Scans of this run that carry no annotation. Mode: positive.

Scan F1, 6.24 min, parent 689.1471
184.0652[10], 244.9820[6], 349.0560[78],
350.0646[16], 363.0691[100], 363.2229[8],
364.0350[8], 364.0748[20], 364.9389[6],
365.1390[100]

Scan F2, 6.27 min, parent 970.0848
176.0655[6], 222.8761[4], 293.2056[4],
348.9526[4], 349.0603[100], 350.0205[5],
350.0686[27], 367.0490[7], 643.9730[10],
644.0202[26]

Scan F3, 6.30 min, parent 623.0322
301.1411[32], 393.9722[19], 413.9753[11],
415.9761[13], 455.9860[21], 475.9906[23],
477.9889[38], 540.0069[100], 558.0157[36],
623.0306[92]

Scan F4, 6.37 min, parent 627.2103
271.0864[1], 297.0627[1], 301.0645[3],
301.1390[100], 302.1413[17], 303.1426[2],
349.0600[16], 350.0588[3], 367.0659[1],
624.0176[2]

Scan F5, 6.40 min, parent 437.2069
195.0124[22], 240.9998[19], 271.0864[30],
297.0643[100], 301.1355[16], 315.0721[42],
353.1234[35], 371.0037[15], 409.1858[38],
427.0660[22]

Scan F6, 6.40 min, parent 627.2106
245.0779[1], 301.0757[4], 301.1384[100],
302.1427[17], 303.1421[2], 349.0566[15],
350.0633[2], 624.0321[2]

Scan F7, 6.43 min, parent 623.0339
301.1380[54], 327.0753[25], 393.9706[28],
415.9654[16], 455.9866[22], 475.9949[26],
477.9891[40], 540.0076[98], 558.0167[34],
623.0291[100]

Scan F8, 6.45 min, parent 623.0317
301.1369[55], 327.0755[40], 331.9561[18],
393.9677[24], 455.9867[24], 475.9940[19],
477.9874[40], 540.0051[100], 558.0193[34],
623.0308[95]

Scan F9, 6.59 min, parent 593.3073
184.0698[2], 245.0761[8], 246.0772[2],
301.1368[61], 302.1373[10], 315.1548[100],
316.1574[16], 317.1206[2], 317.1602[3],
342.1576[1]

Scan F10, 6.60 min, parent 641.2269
112.0707[5], 245.0741[14], 297.0633[6],
301.1363[9], 302.1343[5], 315.1552[100],
316.1553[24], 349.0605[14], 364.3289[6],
365.1353[23]

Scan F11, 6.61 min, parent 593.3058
134.9966[2], 245.0758[10], 301.0674[2],
301.1405[53], 302.1398[8], 303.1376[2],
315.1542[100], 316.1591[16], 317.1164[2],
317.1555[3]

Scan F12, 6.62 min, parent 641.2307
245.0741[14], 297.0659[10], 301.1119[17],
301.1401[10], 315.1561[100], 316.1536[14],
317.1848[9], 349.0519[11], 350.0453[8],
365.1300[32]

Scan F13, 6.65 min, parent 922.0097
134.9991[4], 204.0846[2], 301.1399[100],
302.0788[3], 302.1440[21], 303.1427[2],
643.9860[5], 644.0229[8], 645.0065[4],
922.0226[21]

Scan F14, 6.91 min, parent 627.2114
184.0740[3], 269.9405[3], 301.1384[100],
302.1458[13], 303.1429[3], 349.0627[15],
351.2484[2], 560.2574[3], 623.9880[2],
624.0315[7]

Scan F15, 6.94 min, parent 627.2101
301.0615[5], 301.1394[100], 302.1411[26],
303.1517[3], 319.1533[2], 349.0532[14],
350.0575[3], 560.2604[5], 624.0206[6],
624.0556[5]

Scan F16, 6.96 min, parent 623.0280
301.1399[19], 393.9699[31], 415.9707[20],
455.9863[26], 475.9931[22], 477.9871[34],
540.0039[100], 541.0045[15], 558.0150[39],
623.0323[84]

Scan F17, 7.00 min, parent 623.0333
393.9698[30], 413.9778[19], 415.9664[18],
455.9845[23], 475.9937[26], 477.9873[37],
540.0087[95], 541.0090[17], 558.0185[30],
623.0300[100]

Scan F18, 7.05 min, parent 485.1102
157.1055[3], 184.0726[4], 227.0349[5],
263.0452[6], 300.0688[3], 301.0568[2],
319.0799[6], 319.1093[8], 375.1719[14],
485.1108[100]

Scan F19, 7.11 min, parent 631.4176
226.9536[2], 301.0577[4], 301.1378[100],
302.1387[19], 303.1199[1], 353.2184[1],
353.2648[5], 354.2854[2], 560.2570[2],
561.1843[1]

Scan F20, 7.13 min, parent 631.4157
289.1238[2], 301.1391[100], 302.1444[27],
303.1326[4], 350.0687[3], 353.2308[2],
353.2676[4], 355.1248[2], 355.2224[7],
561.2827[2]

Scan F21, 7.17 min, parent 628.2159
104.1044[6], 301.1395[100], 302.1404[12],
303.1395[3], 349.0522[11], 349.2114[6],
350.0398[2], 350.2078[5], 560.2559[4],
567.3399[5]

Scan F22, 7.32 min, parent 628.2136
148.0039[4], 158.0150[4], 226.9525[5],
301.1384[100], 302.0606[5], 302.1289[12],
349.0117[10], 349.0616[14], 351.0620[5],
560.2573[5]

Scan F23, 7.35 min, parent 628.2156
146.9764[5], 184.0721[6], 244.9458[5],
301.1420[100], 302.0953[6], 302.1432[17],
349.0551[16], 560.2279[6], 560.2697[13],
561.2345[5]

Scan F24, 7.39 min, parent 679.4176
134.9972[7], 184.0712[10], 200.9213[4],
200.9509[6], 301.1262[6], 323.1875[5],
341.2997[4], 520.9661[4], 676.4976[4],
679.4137[100]

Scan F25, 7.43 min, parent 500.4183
216.0568[3], 216.1102[78], 217.1152[11],
218.1207[3], 226.9191[4], 230.1264[3],
482.4082[63], 483.4158[19], 484.4108[3],
500.4168[100]

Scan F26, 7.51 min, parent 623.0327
351.9596[13], 393.9631[21], 413.9756[18],
415.9686[14], 455.9807[19], 475.9924[23],
477.9861[42], 540.0061[84], 558.0145[34],
623.0278[100]

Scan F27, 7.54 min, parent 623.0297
393.9704[29], 413.9697[12], 415.9640[19],
455.9907[21], 475.9956[23], 477.9870[31],
540.0052[100], 541.0082[16], 558.0151[36],
623.0313[84]

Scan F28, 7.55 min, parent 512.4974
209.1368[3], 256.1923[3], 256.2619[100],
257.2655[9], 258.2677[4], 274.2440[6],
274.2711[9], 283.2616[88], 284.2634[17],
512.5002[20]

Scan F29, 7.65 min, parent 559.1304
223.0608[1], 225.0432[2], 226.0379[1],
227.0407[1], 287.0013[1], 299.0609[1],
301.0542[1], 357.0703[1], 557.3934[1],
559.1307[100]

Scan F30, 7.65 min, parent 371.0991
169.0343[13], 266.9946[17], 268.9729[22],
281.0482[12], 285.0078[100], 286.0053[14],
287.0086[14], 299.0633[68], 303.0204[35],
304.0219[13]

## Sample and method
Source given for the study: animalia
Instrument: maXis
Preparation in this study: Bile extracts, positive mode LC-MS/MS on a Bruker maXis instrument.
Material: bile
Method: positive mode LC-MS/MS, maXis
Study: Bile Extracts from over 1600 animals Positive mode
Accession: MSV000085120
